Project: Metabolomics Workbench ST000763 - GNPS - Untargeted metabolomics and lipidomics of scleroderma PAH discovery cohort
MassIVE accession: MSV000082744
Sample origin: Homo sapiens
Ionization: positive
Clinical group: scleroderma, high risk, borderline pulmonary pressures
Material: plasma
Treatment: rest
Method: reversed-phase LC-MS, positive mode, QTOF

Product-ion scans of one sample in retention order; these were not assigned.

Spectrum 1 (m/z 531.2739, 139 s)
[119.0859, 42] [133.0640, 9] [235.1476, 2] [263.1261, 8] [279.1250, 3] [307.1180, 6] [397.2030, 8] [411.1798, 6] [472.3076, 10] [531.2737, 100]

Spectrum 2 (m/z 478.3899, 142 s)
[88.0753, 2] [88.1131, 61] [183.0456, 3] [281.0450, 2] [322.2180, 5] [355.0732, 4] [377.1891, 3] [397.3476, 2] [415.3529, 4] [418.1553, 3]
[418.1888, 20] [419.1418, 2] [419.3210, 3] [425.3287, 4] [425.3541, 4] [437.2920, 3] [442.3857, 6] [443.3219, 3] [443.3581, 10] [460.1840, 2]
[460.2173, 2] [460.3719, 3] [460.3878, 3] [461.1937, 4] [461.2383, 3] [461.2928, 4] [461.3702, 6] [478.3851, 100]

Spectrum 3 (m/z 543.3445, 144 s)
[89.0609, 3] [104.1076, 19] [133.0856, 4] [245.1528, 5] [263.1556, 3] [319.2253, 10] [321.2375, 20] [327.2048, 4] [328.2052, 7] [329.2057, 15]
[330.2112, 13] [341.3023, 8] [423.2023, 4] [459.2182, 11] [472.4273, 7] [483.2643, 5] [484.2587, 4] [490.4302, 10] [503.2604, 3] [506.2882, 5]
[506.3585, 35] [508.4461, 7] [513.8082, 11] [525.3771, 6] [525.4045, 4] [526.4299, 16] [541.6605, 4] [543.3367, 100]

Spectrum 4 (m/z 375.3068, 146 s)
[239.2330, 3] [357.3002, 100] [375.3105, 57]

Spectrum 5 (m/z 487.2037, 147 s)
[157.0644, 1] [219.0531, 8] [305.2304, 1] [306.2376, 2] [307.2337, 6] [319.1494, 1] [341.3058, 1] [353.1303, 5] [367.2576, 3] [367.2878, 2]
[367.3052, 1] [426.2733, 1] [427.2657, 1] [427.3087, 1] [443.3186, 1] [469.4039, 1] [470.3814, 1] [487.2007, 100]

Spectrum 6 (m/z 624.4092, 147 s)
[59.0634, 14] [184.0742, 3] [186.0782, 1] [221.0837, 2] [279.2369, 1] [343.2527, 1] [344.2459, 2] [504.2920, 1] [524.3798, 1] [526.2886, 1]
[543.4747, 1] [553.4615, 1] [561.3394, 2] [561.4796, 2] [564.3785, 1] [564.4077, 1] [565.3242, 2] [571.4630, 2] [583.2636, 1] [589.4678, 5]
[589.4933, 1] [606.4558, 2] [607.3269, 1] [607.4442, 1] [607.4697, 1] [607.4953, 3] [622.4178, 1] [624.4136, 100]

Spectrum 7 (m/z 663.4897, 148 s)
[321.2104, 84] [381.2332, 6] [603.4640, 100]

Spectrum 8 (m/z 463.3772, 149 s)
[165.0909, 2] [342.0210, 2] [403.2115, 34] [427.3539, 12] [445.3631, 4] [463.3763, 100]

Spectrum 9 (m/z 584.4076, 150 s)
[219.1742, 100] [220.1775, 79]

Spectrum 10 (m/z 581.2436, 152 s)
[147.1173, 1] [239.0471, 1] [337.0241, 6] [369.3526, 3] [370.3560, 12] [393.0843, 5] [469.1180, 4] [525.1816, 16] [581.2420, 100]

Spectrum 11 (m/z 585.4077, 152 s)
[163.1098, 3] [219.1737, 67] [220.1772, 100] [221.1795, 45] [568.3593, 5] [568.4593, 3]

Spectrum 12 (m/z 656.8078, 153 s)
[337.0224, 3] [525.1821, 8] [526.1829, 4] [527.1855, 9] [581.2422, 33] [582.2458, 12] [583.2482, 36] [584.2501, 11] [637.3041, 100] [638.3098, 8]
[639.3126, 100] [640.3131, 35] [654.3297, 14] [656.8058, 42]

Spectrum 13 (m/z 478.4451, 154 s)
[88.1133, 77] [418.1922, 2] [460.3753, 3] [478.4449, 100]

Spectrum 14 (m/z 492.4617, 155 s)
[102.1286, 92] [163.0159, 8] [215.1748, 3] [229.1575, 4] [251.0424, 5] [251.0511, 12] [307.1101, 29] [325.2231, 4] [363.1706, 69] [365.2223, 4]
[397.0741, 4] [399.0664, 6] [419.2407, 48] [421.3412, 6] [432.2125, 4] [457.1768, 6] [457.3739, 23] [475.2973, 100] [475.3757, 52] [492.4597, 89]

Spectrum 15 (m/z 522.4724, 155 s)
[87.0511, 2] [88.1143, 28] [104.1052, 1] [163.1462, 2] [184.0761, 7] [223.1657, 1] [293.2495, 2] [392.3495, 5] [392.3665, 4] [451.3895, 10]
[462.2684, 1] [468.3819, 3] [469.4012, 2] [486.3904, 1] [487.3527, 1] [487.4152, 8] [504.4028, 6] [505.4202, 24] [505.4492, 10] [522.4673, 100]

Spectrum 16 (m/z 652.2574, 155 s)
[184.0733, 7] [321.2083, 4] [322.2162, 12] [579.2314, 6] [635.2868, 100]

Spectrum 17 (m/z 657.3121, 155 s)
[528.1894, 5] [581.2393, 8] [582.2432, 6] [583.2471, 11] [584.2504, 28] [637.3043, 19] [638.3068, 17] [639.3126, 4] [640.3141, 100]

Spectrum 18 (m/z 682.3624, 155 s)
[393.0893, 1] [525.1765, 2] [581.2372, 10] [637.3042, 19] [680.1666, 1] [682.3623, 100]

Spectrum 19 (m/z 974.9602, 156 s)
[581.2436, 15] [637.3046, 100] [638.3089, 13] [639.3126, 7] [640.3154, 4] [654.3297, 19] [655.3325, 4] [659.2863, 72] [660.2919, 5] [966.4500, 5]
[974.9563, 71]

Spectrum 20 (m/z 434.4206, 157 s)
[88.1132, 100] [119.0893, 4] [180.1795, 3] [267.2365, 4] [399.3170, 5] [416.3538, 4] [417.2187, 17] [417.2759, 7] [434.4158, 98]

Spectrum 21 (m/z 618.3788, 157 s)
[88.1132, 33] [337.2367, 2] [338.2422, 1] [339.2496, 2] [340.2539, 2] [531.2732, 5] [618.3776, 100]

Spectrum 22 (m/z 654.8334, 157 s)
[337.0243, 6] [393.0873, 5] [469.1187, 3] [525.1805, 16] [526.1841, 9] [581.2420, 54] [582.2461, 31] [637.3043, 100] [638.3083, 100] [654.8324, 4]

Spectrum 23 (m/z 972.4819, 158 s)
[581.2428, 18] [637.3044, 100] [638.3100, 10] [654.3332, 37] [972.4820, 27]

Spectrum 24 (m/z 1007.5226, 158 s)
[88.1126, 5] [369.2995, 12] [370.3000, 11] [371.3027, 6] [581.2422, 11] [637.3033, 100] [638.3058, 10] [654.3324, 23] [659.2895, 3] [724.4105, 81]
[725.4166, 6] [947.5176, 14] [1007.5170, 22]

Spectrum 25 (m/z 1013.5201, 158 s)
[100.1150, 3] [376.3109, 4] [377.3084, 4] [581.2419, 16] [637.3043, 100] [638.3040, 10] [654.3318, 28] [655.3274, 6] [659.2852, 29] [660.2960, 4]
[735.2573, 4] [736.4135, 98] [737.3967, 10] [974.9286, 33] [975.4193, 10] [975.4445, 7] [1013.5129, 56]

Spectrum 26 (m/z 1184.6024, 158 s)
[397.2014, 5] [531.2731, 100] [548.2991, 9] [637.3035, 13] [654.3289, 5] [1184.5964, 48]

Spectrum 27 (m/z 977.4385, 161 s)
[341.1568, 7] [341.1982, 7] [341.2297, 3] [341.2660, 5] [369.2962, 24] [447.3657, 4] [553.2563, 20] [553.2769, 4] [569.2348, 4] [659.2366, 5]
[659.2858, 100] [675.2604, 18] [675.2852, 5] [707.4547, 5] [915.3254, 9] [917.4105, 7] [917.4982, 6] [917.6605, 14] [933.4037, 4] [977.4484, 66]

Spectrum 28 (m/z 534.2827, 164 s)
[88.1136, 1] [119.0853, 18] [120.0887, 14] [121.0918, 4] [133.0650, 4] [134.0682, 2] [135.0752, 2] [237.1732, 4] [263.1210, 1] [264.1286, 2]
[265.1305, 3] [266.1360, 2] [279.2319, 3] [308.1192, 1] [309.1225, 2] [397.0460, 1] [399.2088, 4] [400.2093, 3] [413.1852, 2] [414.1871, 3]
[439.1237, 2] [475.3049, 2] [481.3994, 1] [499.4217, 1] [517.2956, 1] [517.3826, 1] [517.4251, 7] [534.2833, 100]

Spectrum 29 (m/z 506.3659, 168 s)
[88.1128, 100] [100.1161, 4] [102.1296, 4] [116.1466, 5] [121.0993, 6] [215.1836, 3] [238.2032, 4] [258.2343, 4] [321.0273, 20] [335.1792, 8]
[377.0872, 33] [423.2360, 4] [433.1643, 31] [446.4124, 6] [453.2119, 4] [470.3911, 4] [470.4209, 4] [471.3918, 4] [488.4043, 6] [488.4393, 4]
[489.2226, 45] [489.3917, 10]

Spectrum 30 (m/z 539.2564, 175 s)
[59.0648, 1] [107.0489, 3] [131.0838, 4] [133.0631, 2] [144.0619, 2] [159.0793, 20] [175.0146, 7] [184.0689, 2] [223.1714, 3] [231.0788, 7]
[253.1233, 3] [468.3962, 3] [483.1945, 8] [486.3957, 4] [504.4162, 12] [521.3632, 3] [522.4228, 34] [539.2576, 100]

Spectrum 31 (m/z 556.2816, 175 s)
[159.0787, 14] [175.0153, 4] [231.0782, 4] [371.2256, 6] [373.1030, 5] [483.1893, 11] [539.2527, 100] [556.2747, 29]

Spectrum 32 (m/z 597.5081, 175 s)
[59.0625, 10] [137.0588, 9] [219.1697, 8] [245.2246, 7] [263.2365, 10] [280.2354, 8] [281.2432, 53] [299.2606, 15] [317.2692, 35] [319.2254, 15]
[404.3589, 45] [428.3557, 9] [455.1328, 35] [497.3692, 8] [525.4527, 7] [526.4709, 13] [537.2831, 39] [544.3790, 9] [544.4662, 14] [544.4839, 14]
[561.4849, 31] [562.4617, 9] [562.4905, 100] [579.4377, 21] [579.4972, 63] [580.5015, 43] [595.5406, 9] [597.5159, 59]

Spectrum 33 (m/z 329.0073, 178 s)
[88.1119, 4] [98.9851, 100] [102.1293, 6] [174.9906, 40] [176.9870, 24] [183.0778, 4] [242.1584, 5] [251.0005, 25] [252.9974, 42] [284.2976, 8]
[312.3001, 4] [329.0044, 96]

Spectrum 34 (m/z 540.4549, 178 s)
[88.1139, 3] [133.0880, 3] [189.1622, 3] [207.1732, 4] [237.1839, 10] [251.1998, 33] [291.2337, 3] [327.2008, 10] [343.3360, 3] [387.3286, 6]
[441.4064, 4] [451.3900, 8] [459.4294, 5] [469.4042, 30] [487.4116, 28] [505.4246, 100] [523.4355, 66] [540.4517, 71]

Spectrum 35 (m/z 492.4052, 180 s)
[88.1115, 5] [100.1121, 4] [101.1161, 4] [102.1285, 100] [251.0423, 19] [307.1089, 13] [363.1754, 49] [397.0832, 4] [399.0665, 4] [411.0984, 7]
[419.2398, 31] [475.2953, 69] [475.3752, 10] [492.4056, 69]

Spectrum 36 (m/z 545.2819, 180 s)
[165.0293, 4] [183.0422, 11] [229.0023, 30] [379.1055, 10] [435.1685, 100] [545.2781, 45]

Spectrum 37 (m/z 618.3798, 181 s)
[88.0770, 2] [88.1131, 47] [531.2751, 5] [618.3762, 100]

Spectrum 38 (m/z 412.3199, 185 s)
[89.0589, 4] [100.1148, 7] [107.0709, 5] [275.2581, 45] [325.2780, 6] [330.2471, 12] [351.3076, 14] [352.3126, 100] [377.3383, 15] [395.2666, 3]
[395.2920, 13] [395.3491, 10] [395.3769, 6] [412.3238, 20]

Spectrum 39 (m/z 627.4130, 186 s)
[59.0626, 10] [167.0685, 16] [168.0845, 4] [211.1078, 4] [219.1717, 29] [321.1344, 4] [433.3649, 24] [434.3711, 100] [444.3763, 20] [480.2644, 3]
[567.1837, 5] [567.3654, 13] [567.4049, 15] [568.3777, 30] [574.4851, 4] [591.3701, 6] [609.4511, 4] [609.5123, 3] [610.4010, 98] [610.5063, 4]

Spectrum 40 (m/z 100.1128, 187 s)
[53.0438, 8] [55.0570, 100] [58.0684, 5] [83.0878, 82] [100.1146, 87]

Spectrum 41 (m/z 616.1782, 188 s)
[281.2491, 1] [317.2698, 1] [498.1451, 1] [498.2704, 1] [557.1602, 10] [581.4913, 1] [599.5167, 1] [616.1735, 100]

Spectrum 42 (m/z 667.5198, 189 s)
[309.2093, 18] [323.2253, 27] [383.2460, 5] [607.4932, 28] [667.5153, 100]

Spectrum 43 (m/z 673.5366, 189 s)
[329.2416, 100] [367.2809, 17] [389.2622, 5] [673.5319, 64]

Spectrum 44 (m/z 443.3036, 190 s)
[309.2099, 26] [323.2265, 100] [383.2454, 20] [383.2791, 5]

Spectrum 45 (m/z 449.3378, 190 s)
[59.0634, 50] [104.9932, 7] [307.2514, 2] [315.2260, 5] [367.2831, 70] [389.2657, 19] [407.2569, 5] [431.3509, 5] [431.3850, 4] [432.3393, 4]
[449.3400, 100]

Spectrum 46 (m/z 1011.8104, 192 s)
[309.2063, 3] [635.4960, 3] [653.5082, 3] [667.5179, 72] [727.5418, 10] [1011.8114, 100]

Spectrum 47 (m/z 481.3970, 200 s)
[59.0608, 5] [88.1138, 67] [89.1157, 16] [90.1198, 4] [135.0822, 3] [169.0252, 29] [177.0901, 2] [413.2601, 42] [413.2691, 9] [421.1754, 3]
[421.1928, 12] [421.2678, 47] [421.3029, 6] [428.3573, 6] [445.3490, 10] [446.3661, 3] [463.3790, 10] [463.4109, 6] [463.4315, 10] [464.3855, 31]
[464.4125, 10] [481.4025, 100]

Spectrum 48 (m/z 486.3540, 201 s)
[88.1127, 40] [116.1450, 1] [323.2288, 3] [407.3838, 2] [469.3842, 5] [469.4188, 5] [486.3512, 100]

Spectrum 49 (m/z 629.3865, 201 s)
[199.0210, 17] [207.0303, 5] [239.1268, 13] [239.1559, 9] [356.0710, 4] [413.2621, 9] [430.0708, 6] [453.3711, 5] [463.1709, 13] [567.1844, 7]
[569.3048, 5] [569.3841, 39] [569.4050, 19] [570.3907, 5] [587.2256, 5] [588.2336, 100] [597.4486, 33] [611.5071, 3]

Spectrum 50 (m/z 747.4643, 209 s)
[163.1128, 4] [177.0900, 5] [178.0926, 4] [184.0753, 3] [219.1738, 3] [276.0963, 9] [294.1056, 4] [400.1484, 5] [438.2010, 6] [506.1919, 44]
[562.2513, 42] [600.3007, 4] [618.3153, 100] [674.3775, 44] [687.3674, 3] [687.4177, 4] [730.4426, 27] [747.4698, 76]

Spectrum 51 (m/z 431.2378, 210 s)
[60.0848, 1] [88.1144, 6] [115.0751, 1] [301.2177, 4] [326.9907, 1] [348.1852, 1] [348.2129, 1] [386.9339, 2] [396.3438, 2] [396.3842, 4]
[413.3307, 5] [413.3694, 2] [431.2381, 100]
